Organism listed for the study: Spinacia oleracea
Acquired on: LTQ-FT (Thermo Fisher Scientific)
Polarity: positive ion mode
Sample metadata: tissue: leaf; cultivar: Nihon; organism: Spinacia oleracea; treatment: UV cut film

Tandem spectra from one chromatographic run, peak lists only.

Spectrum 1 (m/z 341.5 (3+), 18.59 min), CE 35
325.8:24 331.7:9 438.1:5 447.4:4 452.3:8 461.4:100 462.4:13 475.2:6

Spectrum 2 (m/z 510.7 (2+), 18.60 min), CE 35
424.3:12 429.9:6 438.3:100 452.3:65 461.3:43 487.7:11 488.4:5

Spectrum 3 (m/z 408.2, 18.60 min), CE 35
162.1:20 262.0:62 279.1:100 333.2:16

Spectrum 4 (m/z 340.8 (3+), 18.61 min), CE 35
316.0:4 325.7:17 331.7:6 396.9:5 402.8:5 438.0:7 452.1:6 461.4:100 475.2:5

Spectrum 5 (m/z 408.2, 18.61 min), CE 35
162.1:22 262.0:58 279.1:100 333.2:18

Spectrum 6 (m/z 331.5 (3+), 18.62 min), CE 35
306.3:10 315.7:17 316.3:35 322.2:19 396.7:10 424.3:10 438.3:9 447.4:25 452.5:5 461.3:100 475.3:24

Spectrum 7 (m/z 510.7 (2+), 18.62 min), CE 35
424.3:21 429.9:10 438.1:100 438.8:42 447.2:5 452.3:93 461.2:45 461.8:15 487.9:23 496.9:8

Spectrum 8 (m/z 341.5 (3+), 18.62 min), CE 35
325.7:22 331.8:6 438.3:9 452.3:10 461.4:100 462.3:12 475.4:8

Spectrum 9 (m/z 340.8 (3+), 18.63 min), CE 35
325.6:20 331.7:5 438.4:9 447.3:5 452.4:10 461.3:100 475.4:7

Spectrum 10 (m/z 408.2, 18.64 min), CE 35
162.2:22 262.0:58 279.1:100 333.2:16

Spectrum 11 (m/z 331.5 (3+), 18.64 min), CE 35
306.3:7 315.6:14 316.3:30 322.4:16 396.7:10 424.2:8 438.4:10 447.2:23 447.8:6 452.6:5 461.4:100 475.1:15 475.8:6

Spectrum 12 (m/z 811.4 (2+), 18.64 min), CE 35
665.8:12 666.5:12 680.1:63 681.0:12 722.3:10 723.0:11 728.1:6 736.6:100 737.5:14 788.1:17 793.4:10 1065.4:10 1066.5:6 1164.4:19 1165.4:13 1166.4:5 1221.5:11 1222.5:7

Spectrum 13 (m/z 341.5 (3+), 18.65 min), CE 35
325.5:13 326.1:12 331.9:6 438.4:8 452.2:5 452.8:4 461.5:100 462.4:13 475.1:5 475.9:4

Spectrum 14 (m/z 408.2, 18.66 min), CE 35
162.1:23 262.0:60 279.1:100 333.2:16

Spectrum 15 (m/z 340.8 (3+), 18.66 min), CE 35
325.7:20 331.6:7 438.2:7 452.1:6 461.4:100 475.4:8

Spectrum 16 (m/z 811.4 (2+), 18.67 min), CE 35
665.8:19 666.5:20 680.0:100 681.0:18 722.7:26 723.4:6 727.6:9 736.2:73 737.0:97 788.0:21 793.4:13 1065.4:12 1066.4:8 1164.5:31 1165.5:20 1166.6:6 1221.4:14 1222.5:12

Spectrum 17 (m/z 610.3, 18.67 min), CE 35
195.1:18 236.2:9 365.2:15 366.2:5 368.1:12 397.2:94 398.2:24 436.2:14 448.1:100 449.2:23 577.2:27 578.3:8

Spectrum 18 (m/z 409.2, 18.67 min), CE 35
162.1:16 262.1:46 263.2:8 279.1:100 280.0:13 333.1:13

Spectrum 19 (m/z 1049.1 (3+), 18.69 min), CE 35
963.6:35 969.6:23 972.8:21 985.4:23 994.1:27 996.0:25 1012.1:24 1014.2:42 1015.6:20 1017.8:35 1018.4:38 1021.3:39 1023.7:41 1027.2:100 1028.1:35 1378.0:24 1490.6:20 1491.5:31

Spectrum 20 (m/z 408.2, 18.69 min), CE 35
162.0:22 262.0:61 279.1:100 333.1:18

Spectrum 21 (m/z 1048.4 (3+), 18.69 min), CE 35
912.1:10 970.3:16 972.9:13 988.2:17 993.8:12 1000.8:12 1009.6:15 1014.1:19 1017.3:25 1018.0:18 1021.2:22 1021.9:16 1023.5:37 1027.2:100 1450.8:10 1458.8:11 1488.2:16 1490.6:16

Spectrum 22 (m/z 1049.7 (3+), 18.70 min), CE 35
973.0:13 988.9:16 992.9:13 994.6:21 995.5:14 997.5:14 1008.8:14 1012.8:13 1014.8:29 1018.0:23 1018.6:18 1022.1:28 1024.0:19 1025.1:19 1027.8:100 1436.0:14 1437.1:15 1491.2:23

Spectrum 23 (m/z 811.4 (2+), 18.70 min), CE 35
665.8:11 666.5:14 680.0:66 681.0:10 722.3:9 723.1:13 727.7:7 736.6:100 737.4:13 788.1:16 788.9:5 793.5:8 1065.4:10 1066.4:6 1164.4:20 1165.4:14 1221.4:10 1222.4:8

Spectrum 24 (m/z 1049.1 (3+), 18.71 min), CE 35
973.6:25 994.0:26 999.3:26 1002.9:28 1008.6:32 1012.1:36 1016.1:29 1017.7:79 1018.5:50 1021.9:79 1023.6:42 1027.0:100 1027.8:81 1030.8:27 1379.0:25 1407.9:24 1490.8:30 1491.6:36

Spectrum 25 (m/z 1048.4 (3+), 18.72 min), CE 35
936.1:15 948.2:22 957.4:16 982.6:14 994.2:25 1000.7:15 1002.2:17 1012.2:27 1014.3:28 1015.8:18 1017.7:62 1021.4:41 1023.4:45 1024.5:20 1027.1:100 1435.7:21 1459.7:14 1490.3:17

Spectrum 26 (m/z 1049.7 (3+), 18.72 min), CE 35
964.1:9 989.0:14 994.5:23 995.3:18 997.4:10 1002.6:14 1009.2:15 1012.5:18 1014.6:16 1015.6:12 1018.0:29 1018.8:9 1022.0:26 1023.8:13 1024.7:24 1027.9:100 1436.5:16 1489.1:8

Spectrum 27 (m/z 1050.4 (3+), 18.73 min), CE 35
974.0:26 975.0:17 993.4:18 995.2:37 1003.4:18 1009.4:20 1012.7:25 1013.7:23 1015.2:38 1016.4:24 1018.9:66 1022.6:68 1024.7:68 1028.1:100 1028.8:81 1034.3:16 1437.4:21 1492.2:20

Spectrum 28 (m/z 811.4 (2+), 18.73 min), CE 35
666.1:23 666.9:7 680.1:69 680.8:13 681.5:6 722.7:15 727.7:11 736.6:100 737.4:35 787.8:6 788.4:16 793.4:14 1065.4:7 1066.4:8 1164.5:18 1165.4:21 1221.5:9 1222.5:9

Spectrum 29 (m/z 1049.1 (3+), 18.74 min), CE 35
967.9:26 992.5:62 994.3:45 998.8:27 1007.9:28 1012.2:50 1016.2:33 1018.1:56 1019.0:27 1021.7:47 1023.4:51 1024.1:74 1027.0:91 1027.8:100 1030.0:27 1436.4:55 1449.8:32 1460.9:26

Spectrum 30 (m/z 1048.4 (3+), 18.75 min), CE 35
963.4:13 969.0:22 973.0:19 994.3:22 996.6:13 999.7:11 1002.0:18 1008.2:19 1011.8:12 1014.4:19 1017.4:19 1018.0:31 1021.0:34 1023.7:36 1027.3:100 1378.2:20 1435.7:15 1490.6:16

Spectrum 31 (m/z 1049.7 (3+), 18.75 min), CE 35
958.0:32 986.4:23 994.8:57 1009.7:22 1012.6:25 1014.8:31 1016.0:35 1018.4:81 1022.1:59 1022.8:28 1024.2:23 1025.3:22 1027.6:100 1028.4:43 1362.1:26 1436.2:23 1437.4:22 1491.8:32

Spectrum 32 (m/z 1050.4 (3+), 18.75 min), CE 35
989.6:22 995.1:32 995.8:33 1013.1:34 1015.4:73 1016.7:29 1018.9:63 1022.4:53 1023.3:19 1024.5:58 1025.4:49 1028.4:100 1029.2:19 1030.6:20 1031.7:23 1034.5:22 1438.3:19 1492.5:20

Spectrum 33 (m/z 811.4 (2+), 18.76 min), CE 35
666.1:28 667.0:7 679.8:29 680.4:73 681.3:7 722.7:20 723.5:7 736.3:36 736.9:100 737.9:6 788.1:20 1065.4:8 1066.5:8 1164.4:18 1165.5:25 1166.5:7 1221.5:8 1222.4:12

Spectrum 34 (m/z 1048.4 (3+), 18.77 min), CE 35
937.1:19 985.4:24 995.0:27 1002.8:20 1008.7:22 1011.8:38 1012.6:37 1015.3:22 1017.7:62 1018.5:20 1021.5:57 1023.4:31 1024.5:25 1027.5:100 1436.1:20 1436.9:21 1460.1:24 1490.6:24

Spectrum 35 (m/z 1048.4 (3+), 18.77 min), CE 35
935.1:14 987.6:12 996.1:20 1002.3:14 1008.3:22 1014.3:19 1015.5:14 1017.4:14 1018.1:28 1020.7:14 1021.4:45 1023.6:25 1027.3:100 1378.2:14 1430.7:10 1435.6:17 1459.8:18 1490.6:21

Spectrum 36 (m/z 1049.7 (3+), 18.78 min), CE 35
964.8:15 980.7:14 983.3:17 994.8:62 1001.0:17 1014.8:23 1016.0:22 1018.6:31 1020.5:14 1022.0:64 1024.1:47 1027.8:100 1028.9:21 1319.3:24 1378.7:17 1459.5:21 1488.7:18 1491.5:23

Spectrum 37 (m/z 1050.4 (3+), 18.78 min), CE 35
968.2:25 971.4:23 986.8:31 989.3:24 992.9:22 995.1:54 1009.4:40 1012.5:28 1015.1:23 1015.8:26 1017.0:21 1018.8:30 1021.7:22 1022.6:57 1024.6:73 1028.5:100 1437.5:25 1492.3:35

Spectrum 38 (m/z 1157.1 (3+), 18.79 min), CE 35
929.6:39 958.2:100

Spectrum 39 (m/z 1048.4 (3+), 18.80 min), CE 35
942.1:23 979.2:21 987.5:19 993.7:26 994.5:48 996.9:20 1008.7:29 1017.7:63 1018.5:24 1021.9:54 1023.7:63 1024.7:21 1027.3:100 1028.4:43 1321.9:20 1435.4:27 1473.3:19 1496.4:19

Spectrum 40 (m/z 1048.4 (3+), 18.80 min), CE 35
957.6:18 972.5:12 979.6:15 988.1:17 992.2:16 994.1:33 1000.3:11 1002.5:21 1014.2:17 1017.7:35 1021.0:29 1021.7:16 1023.3:41 1027.3:100 1028.0:13 1435.7:20 1488.2:14 1490.7:26

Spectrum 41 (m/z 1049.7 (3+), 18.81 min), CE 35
951.0:51 969.5:47 976.1:77 994.6:76 1000.1:55 1015.0:49 1018.1:84 1021.8:70 1022.7:49 1024.3:82 1027.6:100 1028.2:57 1028.9:40 1379.0:51 1407.9:44 1436.4:64 1483.0:43 1491.8:88

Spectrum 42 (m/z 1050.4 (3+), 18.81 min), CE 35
970.0:32 971.8:34 990.6:26 995.1:36 1013.0:40 1013.9:27 1015.9:36 1018.6:46 1019.3:41 1022.6:60 1024.6:82 1025.4:41 1027.6:32 1028.4:100 1029.1:36 1030.4:27 1379.6:31 1492.2:35

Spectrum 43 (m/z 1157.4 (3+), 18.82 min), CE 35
963.4:45 995.0:100 1138.2:57 1411.5:45

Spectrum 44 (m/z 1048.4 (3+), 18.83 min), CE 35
964.4:13 970.1:14 987.9:13 989.1:14 993.7:13 994.7:21 1002.3:17 1012.6:18 1017.7:24 1018.6:19 1021.6:32 1023.5:27 1024.3:16 1027.4:100 1028.2:16 1422.1:14 1435.9:14 1491.3:15

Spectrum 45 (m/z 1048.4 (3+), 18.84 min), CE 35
936.8:14 960.9:12 993.1:15 994.3:39 1008.4:19 1012.0:17 1014.1:21 1017.4:31 1018.3:21 1020.9:13 1021.6:38 1023.5:44 1027.2:100 1028.2:17 1377.8:15 1426.8:13 1453.1:13 1490.9:19

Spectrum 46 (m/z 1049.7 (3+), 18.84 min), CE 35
958.2:26 988.7:22 993.9:24 994.8:33 1008.7:28 1010.9:22 1011.9:28 1014.6:23 1015.7:24 1018.8:55 1021.6:32 1022.2:43 1024.2:51 1025.0:21 1027.7:100 1028.4:24 1491.0:29 1491.9:22

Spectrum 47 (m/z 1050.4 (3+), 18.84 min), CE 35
994.0:20 995.2:15 1001.6:15 1003.5:20 1010.1:16 1012.5:17 1015.5:29 1016.5:25 1018.3:35 1019.2:35 1022.7:49 1024.8:31 1025.6:17 1028.3:100 1034.4:14 1437.3:27 1454.8:15 1492.6:22

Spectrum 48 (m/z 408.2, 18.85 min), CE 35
162.0:20 262.1:41 279.0:100 333.1:8

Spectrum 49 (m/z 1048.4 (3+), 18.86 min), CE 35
973.1:30 992.5:30 994.3:57 1001.2:21 1002.1:19 1012.4:20 1014.4:31 1016.1:22 1017.5:46 1018.4:42 1021.3:50 1023.7:33 1024.5:38 1027.2:80 1027.9:100 1378.6:27 1435.8:37 1491.2:31

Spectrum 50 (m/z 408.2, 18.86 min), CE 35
162.0:21 262.0:40 279.0:100 333.1:8

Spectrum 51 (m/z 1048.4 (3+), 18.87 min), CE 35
962.9:15 972.8:19 987.2:14 988.2:15 994.1:22 1008.2:25 1011.9:17 1014.3:45 1017.6:49 1021.5:46 1023.5:67 1027.2:100 1378.2:18 1397.8:16 1400.9:16 1435.3:13 1435.9:28 1491.1:21

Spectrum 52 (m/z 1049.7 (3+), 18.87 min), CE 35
962.6:20 973.4:30 987.4:18 994.4:42 1001.8:21 1011.2:23 1012.2:23 1014.5:28 1015.5:28 1018.5:48 1019.3:24 1021.9:61 1023.4:22 1024.1:29 1027.5:84 1028.1:100 1436.2:31 1491.3:31

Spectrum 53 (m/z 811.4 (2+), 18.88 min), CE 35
666.1:25 666.9:6 680.0:74 681.0:13 722.3:8 723.0:13 727.6:6 736.5:100 737.5:22 788.1:17 793.2:6 1065.4:9 1066.4:6 1164.5:22 1165.5:14 1166.4:5 1221.5:10 1222.5:9

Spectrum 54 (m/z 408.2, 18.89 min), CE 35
162.1:21 262.1:45 279.1:100 333.2:9

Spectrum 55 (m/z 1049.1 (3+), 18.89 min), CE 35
960.5:19 985.4:18 988.4:24 994.3:36 1000.8:21 1008.5:22 1012.3:33 1014.2:41 1015.1:19 1017.8:61 1018.6:28 1021.5:60 1023.4:26 1027.0:44 1027.6:100 1028.4:18 1435.8:21 1459.5:17

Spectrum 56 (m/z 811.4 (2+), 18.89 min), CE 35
666.0:26 667.0:7 679.7:28 680.4:48 722.6:17 728.2:5 736.5:100 737.4:19 788.1:16 793.1:8 793.9:5 1065.4:8 1066.4:6 1164.5:20 1165.5:17 1166.6:5 1221.6:11 1222.5:9

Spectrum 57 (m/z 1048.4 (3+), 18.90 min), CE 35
948.1:17 951.3:15 952.0:14 987.7:14 988.5:18 994.1:23 1002.1:24 1006.5:16 1008.3:18 1012.0:13 1017.6:49 1021.3:30 1023.6:37 1027.4:100 1378.1:16 1419.0:13 1435.6:14 1490.5:14

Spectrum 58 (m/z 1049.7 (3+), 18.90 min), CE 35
964.2:12 994.7:31 1000.8:29 1002.9:14 1008.7:14 1014.5:22 1018.1:27 1018.9:18 1022.0:33 1023.7:31 1024.5:28 1027.6:100 1028.5:58 1378.9:14 1379.6:14 1386.4:13 1436.8:21 1491.3:16

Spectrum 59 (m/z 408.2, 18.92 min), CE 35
162.1:21 261.9:42 279.1:100 333.2:8

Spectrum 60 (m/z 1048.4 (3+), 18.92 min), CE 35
978.8:25 987.8:25 988.6:33 992.8:23 994.1:33 995.0:42 1008.7:34 1012.3:38 1014.5:28 1017.7:95 1018.6:23 1020.9:28 1022.0:38 1023.7:38 1027.3:100 1028.1:54 1406.5:25 1436.4:47

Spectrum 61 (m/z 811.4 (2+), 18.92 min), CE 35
666.2:25 680.1:67 681.0:14 722.7:19 723.6:5 727.7:5 736.6:100 737.5:21 788.1:18 793.5:10 994.4:5 1065.4:9 1066.4:8 1164.5:17 1165.5:18 1166.5:6 1221.4:7 1222.4:9

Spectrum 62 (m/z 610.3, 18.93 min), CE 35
195.1:18 236.2:8 365.1:13 366.2:5 368.2:9 397.2:100 398.2:23 436.1:13 448.1:94 449.2:24 577.2:25 578.2:9

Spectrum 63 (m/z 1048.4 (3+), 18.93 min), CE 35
945.7:18 961.3:12 988.1:18 992.7:17 994.0:32 1005.6:15 1008.1:23 1011.8:32 1014.5:14 1015.3:21 1017.4:31 1018.2:17 1021.2:44 1023.5:48 1027.2:100 1027.9:17 1435.7:41 1490.6:23

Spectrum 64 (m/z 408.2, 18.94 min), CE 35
162.0:18 262.0:38 279.1:100 333.1:7

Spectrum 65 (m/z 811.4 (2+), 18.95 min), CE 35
666.1:20 666.9:5 680.0:71 680.9:13 722.6:20 728.1:5 736.6:100 737.5:17 788.1:17 793.0:8 994.5:5 1065.4:10 1066.4:6 1164.5:19 1165.5:15 1166.5:6 1221.5:8 1222.5:7

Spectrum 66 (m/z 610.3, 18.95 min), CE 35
195.1:17 236.2:11 365.2:14 366.2:5 368.2:13 397.2:100 398.2:25 436.1:17 448.2:98 449.2:23 577.2:25 578.3:7

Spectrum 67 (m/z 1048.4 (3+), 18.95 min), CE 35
967.5:20 982.9:21 991.8:20 994.2:20 994.9:39 997.0:22 1012.1:24 1014.0:24 1015.8:22 1017.7:32 1018.5:26 1021.4:59 1023.8:62 1027.2:100 1028.1:37 1428.1:20 1435.8:28 1490.9:34

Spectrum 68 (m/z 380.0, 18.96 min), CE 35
310.0:8 311.0:27 312.0:100

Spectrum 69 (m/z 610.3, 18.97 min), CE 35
195.1:18 236.2:9 365.2:15 366.2:4 368.1:11 397.2:95 398.2:21 436.1:12 448.2:100 449.2:21 577.2:22 578.2:8

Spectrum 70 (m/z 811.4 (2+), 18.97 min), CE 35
666.0:24 680.0:73 681.0:9 722.5:19 728.0:5 736.5:100 737.5:17 787.8:8 788.6:9 793.1:6 994.4:5 1065.4:9 1066.4:5 1164.4:19 1165.4:14 1166.6:5 1221.5:10 1222.5:9

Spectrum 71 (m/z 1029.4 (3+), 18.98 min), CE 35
946.5:17 947.6:14 963.5:13 969.1:18 975.5:33 989.8:13 996.6:21 999.1:18 1002.5:31 1003.3:20 1005.9:14 1008.3:100 1009.1:29 1014.7:14 1350.3:20 1407.5:17 1462.3:31 1463.3:16

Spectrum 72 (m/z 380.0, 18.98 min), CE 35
310.0:8 311.0:32 312.0:100

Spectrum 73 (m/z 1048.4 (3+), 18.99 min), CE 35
945.8:14 984.9:23 989.2:27 992.8:15 994.5:42 1002.0:14 1008.8:31 1014.7:23 1017.7:45 1018.6:21 1021.9:59 1023.3:24 1024.1:22 1024.9:26 1027.3:100 1028.2:26 1436.0:19 1491.9:14

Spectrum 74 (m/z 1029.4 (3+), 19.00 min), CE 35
954.3:16 963.2:15 966.4:15 969.6:25 975.2:27 976.0:20 993.3:13 997.3:22 998.9:17 1002.4:33 1003.2:26 1008.3:100 1009.2:33 1318.0:15 1407.6:28 1431.3:13 1462.5:25 1471.7:14
